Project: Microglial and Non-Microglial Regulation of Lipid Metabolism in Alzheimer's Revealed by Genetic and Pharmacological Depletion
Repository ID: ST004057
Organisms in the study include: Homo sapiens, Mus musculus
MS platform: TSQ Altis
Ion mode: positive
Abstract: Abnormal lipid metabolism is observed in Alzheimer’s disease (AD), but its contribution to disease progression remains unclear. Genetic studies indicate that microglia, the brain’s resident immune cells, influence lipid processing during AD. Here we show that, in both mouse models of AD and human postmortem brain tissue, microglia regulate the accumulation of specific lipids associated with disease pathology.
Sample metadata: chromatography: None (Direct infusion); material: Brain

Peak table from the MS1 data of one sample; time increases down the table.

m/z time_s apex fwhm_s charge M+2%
992.3 323 2.6e5 10 - -
644.4 324 3.4e5 13 - -
938.8 324 3.0e5 7 - -
916.7 325 3.2e5 9 - -
855.1 325 3.1e5 5 - -
874.0 325 2.9e5 11 - -
718.5 326 3.3e5 19 - -
830.9 326 3.0e5 8 - -
970.1 326 2.3e5 15 - -
999.1 326 2.3e5 8 - -
650.6 327 3.4e5 10 - -
660.4 327 3.2e5 28 - -
859.1 327 2.5e5 10 - -
732.9 327 2.3e5 5 - -
628.8 328 3.1e5 24 - -
960.1 328 2.8e5 12 - -
982.2 328 2.8e5 6 1 -
906.8 328 2.5e5 6 - -
906.0 328 2.4e5 10 - -
967.1 328 2.4e5 8 - -
843.8 329 3.3e5 7 - -
602.0 329 3.2e5 11 - -
635.0 329 3.1e5 10 - -
898.0 329 2.7e5 9 - -
917.1 329 2.6e5 7 - -
986.4 330 3.0e5 47 - -
657.7 330 2.8e5 6 - -
716.7 330 2.7e5 3 - -
958.1 331 2.9e5 11 - -
989.0 331 2.7e5 6 - -
699.7 331 2.5e5 10 - -
997.9 331 2.3e5 8 - -
889.2 331 2.2e5 8 - -
826.9 331 3.5e5 10 - -
660.7 331 3.5e5 6 - -
762.8 331 3.1e5 10 - -
861.2 331 3.0e5 4 - -
965.1 331 2.5e5 19 - -
658.3 332 3.3e5 14 - -
974.0 332 2.8e5 16 - -
714.7 332 2.6e5 9 - -
720.1 332 2.5e5 6 - -
807.2 333 3.4e5 6 - -
987.7 334 3.5e5 45 - -
876.1 334 2.9e5 10 - -
929.1 334 2.5e5 7 - -
705.0 335 3.5e5 13 - -
685.1 335 3.0e5 5 - -
713.9 335 2.5e5 6 - -
991.1 335 2.4e5 7 - -
623.5 335 2.1e5 6 - -
873.4 336 3.4e5 351 - -
981.4 336 3.2e5 36 - -
615.6 336 3.1e5 26 - -
977.5 336 3.1e5 45 - -
987.1 336 3.0e5 7 - -
942.2 336 3.0e5 26 - -
638.6 336 2.9e5 5 - -
964.6 336 2.8e5 23 - -
994.8 336 2.6e5 14 - -
914.1 336 2.5e5 5 - -
744.1 336 2.2e5 10 - -
825.1 337 3.5e5 10 - -
975.1 337 3.2e5 8 - -
672.0 337 3.1e5 12 - -
759.8 337 3.0e5 8 - -
611.6 337 2.9e5 10 - -
993.1 337 2.7e5 9 - -
939.0 337 2.3e5 10 - -
958.1 337 2.3e5 4 - -
970.2 337 2.1e5 13 1 -
937.0 338 3.1e5 7 - -
642.9 338 3.1e5 8 - -
912.7 338 2.8e5 8 - -
623.2 339 3.4e5 75 - -
974.6 339 3.3e5 47 - -
885.9 339 2.4e5 9 - -
999.0 339 2.3e5 9 - -
910.8 339 2.0e5 5 - -
859.2 339 3.4e5 19 - -
645.0 339 3.2e5 6 - -
875.6 339 3.1e5 14 - -
895.0 339 2.9e5 6 - -
702.3 339 2.9e5 19 - -
703.9 339 2.8e5 12 - -
935.4 339 2.4e5 6 - -
995.5 340 2.9e5 30 - -
908.7 340 2.1e5 5 - -
988.2 340 2.1e5 6 - -
677.6 341 3.4e5 5 - -
613.6 341 3.2e5 14 - -
881.3 341 3.2e5 13 - -
703.1 341 2.4e5 10 - -
900.8 342 2.7e5 4 - -
690.1 342 2.6e5 9 - -
688.3 343 3.4e5 45 - -
684.9 343 3.3e5 22 - -
644.5 343 3.0e5 14 - -
886.8 343 2.8e5 12 - -
949.6 343 2.7e5 17 - -
975.6 343 3.2e5 14 - -
732.0 344 3.3e5 10 - -
672.8 344 3.1e5 6 - -
884.0 344 2.8e5 14 - -
648.9 345 3.4e5 5 - -
689.7 345 3.2e5 23 - -
843.7 345 2.7e5 12 - -
690.9 345 2.7e5 6 - -
870.2 346 3.3e5 23 - -
986.9 346 2.4e5 4 - -
976.7 347 3.2e5 30 - -
898.3 347 3.1e5 5 - -
954.8 347 2.9e5 12 - -
972.2 347 2.8e5 18 - -
885.0 347 2.4e5 10 - -
920.1 347 3.1e5 13 - -
933.5 348 2.9e5 36 - -
978.3 348 2.9e5 14 - -
887.1 348 2.6e5 13 - -
732.9 349 3.4e5 13 - -
900.8 349 2.9e5 8 - -
905.2 349 2.5e5 11 - -
618.8 349 2.5e5 4 - -
935.2 349 2.5e5 6 - -
976.2 350 2.8e5 8 - -
989.4 350 2.6e5 6 - -
857.9 350 2.1e5 7 - -
984.6 351 3.3e5 36 - -
958.0 351 3.3e5 18 - -
894.0 351 3.0e5 21 - -
660.6 351 2.9e5 17 - -
727.1 351 2.7e5 10 - -
957.6 352 3.4e5 48 - -
658.4 352 3.1e5 54 - -
656.6 352 3.0e5 9 - -
627.6 352 3.0e5 6 - -
672.9 352 2.9e5 7 - -
655.7 352 3.1e5 7 - -
871.9 352 3.0e5 17 - -
698.1 352 3.0e5 14 - -
642.0 352 3.0e5 12 - -
644.6 352 2.8e5 10 - -
925.6 352 2.8e5 18 - -
970.8 352 2.4e5 6 - -
993.2 352 2.2e5 8 - -
703.1 353 2.5e5 4 - -
940.7 354 3.1e5 15 - -
983.7 354 3.0e5 20 - -
958.9 354 3.0e5 15 1 -
804.0 354 2.9e5 6 - -
991.9 354 2.8e5 36 - -
998.8 354 1.6e5 4 - -
995.7 355 3.0e5 14 - -
978.0 355 2.6e5 8 - -
862.3 356 2.8e5 14 - -
667.9 356 2.7e5 9 - -
927.2 356 3.2e5 6 - -
624.1 356 2.9e5 8 - -
989.1 356 2.8e5 18 - -
973.1 356 2.6e5 6 - -
704.5 357 3.3e5 29 - -
685.8 357 3.1e5 20 - -
619.9 357 3.0e5 22 - -
658.1 357 2.5e5 10 - -
659.8 358 3.0e5 10 - -
969.4 358 2.9e5 42 - -
956.7 358 2.8e5 12 - -
955.2 358 2.6e5 3 - -
939.9 358 2.5e5 10 - -
907.1 358 2.3e5 18 - -
961.1 358 1.6e5 6 - -
644.3 359 3.2e5 34 - -
702.8 359 3.0e5 18 - -
888.8 359 2.9e5 13 - -
777.1 359 2.9e5 9 - -
872.8 359 2.4e5 10 - -
968.9 359 2.0e5 10 - -
852.2 360 3.4e5 6 - -
673.9 360 2.5e5 10 - -
912.8 360 2.3e5 23 - -
881.9 360 1.9e5 8 - -
823.1 361 3.4e5 6 - -
629.0 361 3.1e5 7 - -
899.9 362 3.3e5 10 - -
731.9 362 2.8e5 10 - -
987.0 362 2.7e5 16 - -
995.1 362 2.7e5 8 - -
895.9 362 2.3e5 14 - -
635.5 363 3.4e5 9 - -
954.4 363 3.3e5 25 - -
899.0 363 3.1e5 10 - -
884.8 363 3.1e5 10 - -
656.6 363 3.0e5 6 - -
622.8 363 2.6e5 9 - -
975.6 363 2.3e5 8 - -
955.9 363 2.2e5 10 - -
654.2 363 1.9e5 6 - -
623.6 364 2.5e5 8 - -
856.1 364 3.4e5 5 - -
991.1 364 2.8e5 21 - -
994.3 364 2.7e5 5 - -
936.0 364 2.6e5 12 - -
884.0 364 2.5e5 5 - -
865.7 365 3.3e5 7 - -
982.7 365 3.0e5 14 - -
898.2 365 2.5e5 8 - -
837.0 365 2.4e5 8 - -
985.7 365 2.2e5 6 - -
974.8 366 2.7e5 16 - -
940.8 366 2.4e5 4 - -
949.4 366 2.2e5 14 - -
614.1 367 3.2e5 6 - -
714.6 367 3.0e5 18 - -
689.0 367 3.0e5 31 - -
887.8 368 3.0e5 5 - -
991.5 368 2.8e5 50 - -
957.8 368 2.6e5 4 - -
641.9 368 3.3e5 9 - -
678.6 368 3.0e5 10 - -
865.1 369 3.4e5 10 - -
917.0 370 2.1e5 5 - -
613.7 370 1.8e5 3 - -
630.1 371 3.0e5 18 - -
963.1 371 2.7e5 19 - -
975.5 371 2.7e5 11 - -
967.9 371 2.2e5 5 - -
923.9 371 2.1e5 10 - -
750.9 372 3.4e5 15 - -
719.1 372 3.3e5 12 - -
845.0 372 3.1e5 6 1 -
643.9 372 2.9e5 5 - -
873.9 372 2.7e5 21 - -
999.0 372 2.6e5 6 - -
668.0 372 2.5e5 10 - -
664.7 372 3.5e5 21 - -
622.9 372 2.9e5 11 - -
957.4 372 2.7e5 18 - -
704.0 372 2.7e5 18 - -
875.9 372 2.5e5 13 - -
889.9 372 2.5e5 4 - -
869.8 374 3.3e5 3 - -
913.2 374 3.3e5 15 - -
745.0 374 3.2e5 6 - -
730.2 374 3.1e5 6 - -
970.7 374 2.9e5 26 - -
714.7 374 2.9e5 10 - -
978.2 374 2.7e5 6 - -
987.0 374 2.4e5 8 - -
699.0 374 2.2e5 7 - -
729.0 375 3.3e5 10 - -
990.0 376 3.1e5 16 - -
969.7 376 2.6e5 17 - -
612.9 376 3.1e5 16 - -
905.9 376 2.8e5 9 - -
994.8 376 2.6e5 15 - -
980.7 376 2.2e5 10 - -
718.6 377 3.4e5 11 - -
643.4 377 3.4e5 10 - -
884.1 377 2.0e5 7 - -
717.1 378 3.2e5 8 - -
727.9 378 3.1e5 10 - -
918.2 378 3.1e5 9 - -
927.2 378 2.8e5 24 - -
715.0 378 2.6e5 6 - -
894.3 378 2.5e5 6 - -
963.2 378 2.3e5 8 - -
879.3 379 3.4e5 9 - -
619.9 379 3.3e5 20 - -
955.4 379 2.5e5 7 - -
826.0 380 3.3e5 5 - -
720.2 380 2.8e5 6 - -
993.5 380 3.3e5 34 - -
629.6 380 3.1e5 10 - -
918.7 380 2.8e5 26 - -
975.9 380 2.7e5 11 - -
951.1 380 2.5e5 6 - -
972.5 381 3.1e5 87 - -
873.0 381 2.6e5 6 - -
811.9 381 1.9e5 9 - -
684.9 382 2.8e5 11 - -
965.1 382 2.3e5 9 1 -
660.9 383 3.5e5 7 - -
745.7 383 3.4e5 6 - -
645.6 383 3.3e5 10 - -
702.8 383 3.0e5 17 - -
620.8 383 2.5e5 5 - -
732.9 383 2.5e5 8 - -
655.0 384 3.3e5 6 - -
938.8 384 3.0e5 6 - -
889.0 384 2.5e5 20 - -
984.8 384 2.3e5 10 - -
877.0 384 3.1e5 11 - -
940.9 385 2.5e5 10 - -
619.0 386 3.5e5 10 - -
884.3 386 3.1e5 6 - -
891.0 386 3.1e5 19 - -
644.0 386 2.9e5 11 - -
829.9 386 2.6e5 6 - -
869.8 386 2.5e5 12 - -
925.8 386 2.5e5 6 - -
979.3 386 2.1e5 6 - -
968.0 386 1.7e5 8 - -
914.9 387 3.2e5 6 - -
674.0 387 2.7e5 5 - -
685.9 388 2.8e5 14 - -
688.2 388 2.8e5 19 - -
838.9 388 3.4e5 6 - -
704.1 388 3.4e5 8 1 -
964.5 388 3.2e5 43 - -
859.0 388 3.2e5 25 - -
656.4 388 2.6e5 10 - -
953.9 388 2.6e5 6 - -
950.5 389 3.3e5 31 - -
628.7 389 3.1e5 14 - -
865.9 389 2.5e5 10 - -
729.1 390 2.8e5 13 - -
974.9 391 3.1e5 10 - -
939.8 391 2.7e5 11 - -
979.9 391 2.3e5 10 - -
891.7 392 3.2e5 7 - -
627.7 392 2.6e5 14 - -
880.2 392 3.5e5 14 - -
642.6 392 3.2e5 8 - -
900.0 392 3.0e5 11 - -
656.8 392 2.9e5 10 - -
667.9 392 2.8e5 16 - -
871.1 392 2.5e5 3 - -
986.2 392 2.2e5 12 - -
958.4 393 3.0e5 11 - -
673.6 393 2.9e5 18 - -
703.9 393 2.8e5 6 - -
992.2 393 2.8e5 10 - -
980.5 393 2.6e5 18 - -
687.0 393 1.9e5 6 - -
662.9 394 3.4e5 14 - -
688.9 394 3.3e5 14 - -
916.7 394 2.8e5 14 - -
989.1 394 2.5e5 17 - -
950.2 394 2.2e5 10 - -
963.0 394 2.1e5 7 - -
731.9 395 2.6e5 4 - -
656.1 396 3.1e5 17 - -
905.3 396 2.9e5 44 - -
862.0 396 2.5e5 9 - -
698.1 396 2.5e5 13 - -
976.4 396 2.9e5 24 - -
973.9 396 2.7e5 5 - -
868.0 396 2.6e5 8 - -
950.9 397 2.8e5 10 - -
908.6 397 2.6e5 6 - -
626.8 398 2.9e5 3 - -
837.0 398 2.0e5 5 - -
873.6 399 3.1e5 5 - -
698.8 399 2.8e5 17 - -
713.8 399 2.8e5 7 - -
716.9 399 2.7e5 13 - -
896.2 400 3.0e5 14 1 -
883.9 400 2.9e5 26 - -
715.9 400 2.4e5 11 - -
919.9 400 2.1e5 8 - -
777.9 400 3.5e5 9 - -
648.9 400 3.2e5 6 - -
911.9 401 2.9e5 6 - -
960.2 401 2.6e5 5 - -
971.0 401 2.2e5 30 - -
872.0 402 2.0e5 6 - -
967.8 404 2.9e5 12 - -
751.8 404 2.7e5 7 - -
746.7 404 2.7e5 5 - -
892.2 404 3.5e5 16 - -
644.4 404 3.1e5 22 - -
983.4 404 3.0e5 30 1 -
877.1 404 2.7e5 11 - -
973.1 404 2.2e5 14 - -
873.1 405 3.3e5 21 - -
906.9 405 3.2e5 18 1 -
826.8 405 3.2e5 5 - -
720.9 405 2.9e5 5 - -
858.0 405 2.5e5 5 - -
714.3 406 3.4e5 22 - -
828.8 406 3.3e5 13 - -
864.9 406 3.2e5 12 - -
672.7 406 3.1e5 7 - -
993.3 406 2.5e5 15 - -
685.5 407 3.5e5 14 - -
611.0 407 3.3e5 10 - -
957.0 407 2.5e5 18 - -
917.9 407 2.5e5 5 - -
902.3 408 3.5e5 11 - -
859.8 408 3.4e5 15 - -
938.0 408 2.8e5 30 - -
985.3 408 2.7e5 14 - -
976.9 408 2.6e5 15 - -
878.0 408 2.2e5 7 - -
958.0 408 2.9e5 15 - -
671.7 408 2.6e5 5 - -
982.6 409 3.1e5 16 1 -
653.9 409 1.8e5 7 - -
620.7 410 3.2e5 14 - -
621.4 410 2.8e5 16 - -
676.9 411 3.4e5 6 - -
961.1 411 2.9e5 10 - -
997.0 411 2.9e5 10 1 -
989.1 411 2.7e5 6 - -
897.3 412 2.6e5 10 - -
715.2 412 2.2e5 6 - -
785.2 412 3.5e5 6 - -
995.4 412 3.2e5 22 - -
677.6 412 2.8e5 6 - -
976.1 412 2.5e5 6 - -
702.2 414 2.6e5 11 - -
861.1 415 1.9e5 8 - -
870.1 416 2.3e5 6 - -
